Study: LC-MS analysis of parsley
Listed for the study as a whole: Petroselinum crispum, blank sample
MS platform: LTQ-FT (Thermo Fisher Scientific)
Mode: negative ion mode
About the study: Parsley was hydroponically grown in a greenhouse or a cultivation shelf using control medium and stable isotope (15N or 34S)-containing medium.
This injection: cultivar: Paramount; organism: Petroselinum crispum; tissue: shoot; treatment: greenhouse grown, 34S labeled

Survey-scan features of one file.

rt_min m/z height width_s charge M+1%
42.94 491.1204 2.1e4 15 - -
42.94 873.2693 2.0e4 13 1 49
42.94 471.1883 1.8e4 22 - -
42.94 500.1785 1.7e4 13 - -
42.97 663.1939 6.2e4 15 1 31
42.97 897.2316 4.9e4 12 1 45
42.97 719.2779 4.5e4 12 1 35
42.97 557.1885 3.5e4 15 1 39
42.97 767.2783 3.4e4 12 1 32
42.97 977.3691 2.1e4 15 1 57
42.97 865.4094 1.9e4 15 - -
43.00 697.2355 6.4e4 13 1 38
43.00 341.1247 3.1e4 8 1 27
43.00 715.2464 2.8e4 15 1 38
43.00 547.1679 2.7e4 17 - -
43.00 619.2251 2.6e4 15 1 27
43.04 875.3927 4.0e4 11 1 42
43.04 667.2249 3.8e4 13 1 29
43.04 441.1772 3.5e4 13 1 19
43.04 827.2048 2.7e4 13 1 48
43.04 841.3510 2.7e4 13 1 52
43.04 857.2002 2.4e4 11 1 37
43.04 393.1774 2.1e4 13 - -
43.07 337.0933 8.4e4 19 1 14
43.07 651.2677 4.9e4 15 1 31
43.07 581.5902 2.2e4 19 - -
43.12 783.2363 6.7e4 13 1 38
43.12 533.2643 6.4e4 13 1 18
43.12 341.1246 5.4e4 11 1 16
43.12 833.3457 3.7e4 15 1 40
43.12 1173.2973 2.2e4 11 1 49
43.15 749.1944 6.2e4 13 1 30
43.15 957.2519 5.5e4 13 1 46
43.15 753.2258 3.0e4 13 1 35
43.15 649.2356 2.7e4 15 1 25
43.15 1005.3103 2.5e4 15 1 46
43.15 631.2617 2.4e4 13 1 30
43.15 1107.3210 2.2e4 13 1 54
43.15 345.1560 2.0e4 21 - -
43.15 979.3105 1.9e4 11 1 50
43.15 387.1301 1.7e4 17 - -
43.19 613.2146 5.0e4 13 1 21
43.19 650.0123 2.4e4 29 - -
43.19 1007.3621 2.3e4 17 1 44
43.19 663.2877 2.2e4 19 1 30
43.19 526.2014 2.1e4 37 - -
43.19 959.3769 1.9e4 13 1 48
43.19 837.3775 1.8e4 17 1 51
43.19 613.8996 1.7e4 17 - -
43.22 593.2823 4.0e4 21 1 25
43.22 1093.2326 3.7e4 15 1 53
43.22 526.2096 2.5e4 62 - -
43.22 809.2887 2.5e4 23 1 35
43.22 803.3355 2.1e4 17 1 38
43.22 613.9074 2.0e4 36 - -
43.22 1011.3930 1.7e4 12 1 45
43.22 552.5188 1.7e4 32 - -
43.26 517.1208 2.5e4 19 1 22
43.26 977.4816 2.1e4 10 1 50
43.26 817.2786 1.8e4 15 - -
43.29 973.4501 6.4e4 14 1 51
43.29 734.2307 3.8e4 10 - -
43.29 1137.2960 3.2e4 19 1 54
43.29 629.2458 3.2e4 17 1 27
43.29 1143.3440 2.8e4 13 1 41
43.29 1100.3268 2.5e4 13 1 55
43.29 1069.3061 2.2e4 10 1 55
43.29 650.0041 1.8e4 22 - -
43.29 509.2132 1.7e4 28 1 34
43.32 771.1993 3.7e4 23 1 41
43.32 1095.4877 3.6e4 12 1 47
43.32 405.1772 2.3e4 17 - -
43.32 689.2287 2.3e4 10 - -
43.32 617.2093 2.1e4 17 1 30
43.32 1273.4431 1.7e4 12 1 55
43.32 897.1952 1.7e4 12 1 43
43.36 543.1726 5.5e4 14 1 22
43.36 947.2468 1.9e4 10 1 48
43.36 507.1999 1.9e4 23 - -
43.39 969.4193 5.4e4 20 1 47
43.39 435.1304 2.6e4 16 1 23
43.39 581.5832 1.9e4 23 - -
43.43 591.2664 6.2e4 28 1 33
43.43 645.2044 3.6e4 16 1 30
43.43 881.4034 3.3e4 16 1 40
43.43 497.1671 2.4e4 16 - -
43.43 789.2825 1.7e4 14 1 38
43.43 567.2664 1.7e4 14 - -
43.46 529.1572 3.6e4 18 1 25
43.46 526.1962 1.8e4 26 - -
43.49 517.1570 5.9e4 18 1 20
43.49 377.1822 2.4e4 16 1 18
43.49 637.1418 2.2e4 26 1 25
43.49 809.3823 2.0e4 16 1 45
43.52 847.3256 9.8e4 14 1 38
43.52 526.2112 2.2e4 22 - -
43.52 535.1829 1.9e4 16 - -
43.55 1051.3886 8.4e4 12 1 45
43.55 1027.4039 6.6e4 14 1 45
43.55 688.2249 6.4e4 12 1 34
